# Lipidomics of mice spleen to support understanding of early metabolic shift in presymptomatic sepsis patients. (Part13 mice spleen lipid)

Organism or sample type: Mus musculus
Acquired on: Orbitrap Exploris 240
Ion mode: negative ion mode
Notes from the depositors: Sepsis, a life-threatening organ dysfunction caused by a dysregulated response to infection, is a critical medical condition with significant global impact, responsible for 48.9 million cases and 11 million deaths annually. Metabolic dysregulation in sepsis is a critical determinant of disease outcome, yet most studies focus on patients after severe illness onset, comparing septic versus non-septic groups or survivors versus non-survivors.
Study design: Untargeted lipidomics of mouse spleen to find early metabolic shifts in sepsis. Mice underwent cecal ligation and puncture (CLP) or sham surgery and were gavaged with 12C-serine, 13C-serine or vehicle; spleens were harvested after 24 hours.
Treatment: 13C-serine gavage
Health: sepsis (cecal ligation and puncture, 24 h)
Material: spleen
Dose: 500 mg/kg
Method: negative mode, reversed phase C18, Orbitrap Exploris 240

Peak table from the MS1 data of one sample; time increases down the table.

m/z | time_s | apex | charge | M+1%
269.000 | 45 | 2.3e5 | - | -
353.031 | 45 | 2.2e5 | - | -
421.226 | 45 | 2.2e5 | - | -
570.846 | 45 | 1.9e5 | - | -
225.025 | 46 | 1.4e6 | - | -
433.964 | 46 | 9.3e5 | 1 | 32
530.042 | 46 | 7.2e5 | 1 | 34
227.004 | 46 | 4.6e5 | - | -
382.949 | 46 | 2.9e5 | - | -
578.033 | 46 | 2.3e5 | - | -
400.944 | 46 | 2.1e5 | - | -
404.150 | 46 | 2.1e5 | - | -
476.011 | 46 | 1.7e5 | - | -
265.148 | 46 | 1.4e6 | 1 | 12
321.982 | 46 | 1.0e6 | 1 | 30
405.011 | 46 | 9.2e5 | 1 | 21
608.036 | 46 | 8.7e5 | 1 | 58
423.936 | 46 | 8.3e5 | 1 | 34
449.951 | 46 | 6.5e5 | 1 | 30
241.056 | 46 | 5.8e5 | - | -
329.029 | 46 | 4.3e5 | - | -
459.980 | 46 | 3.8e5 | - | -
434.872 | 46 | 2.8e5 | - | -
475.197 | 46 | 2.3e5 | - | -
451.969 | 46 | 2.2e5 | - | -
369.080 | 46 | 2.0e5 | - | -
398.036 | 46 | 1.9e5 | - | -
371.958 | 47 | 6.4e5 | 1 | 17
381.986 | 47 | 6.3e5 | 1 | 23
327.034 | 47 | 6.3e5 | - | -
399.035 | 47 | 5.9e5 | 1 | 33
396.959 | 47 | 5.8e5 | 1 | 26
377.947 | 47 | 4.8e5 | - | -
261.114 | 47 | 4.3e5 | - | -
371.041 | 47 | 3.5e5 | - | -
365.090 | 47 | 2.2e5 | - | -
441.919 | 47 | 1.9e5 | - | -
505.047 | 47 | 1.8e5 | - | -
301.006 | 47 | 1.8e5 | - | -
400.972 | 47 | 1.7e5 | - | -
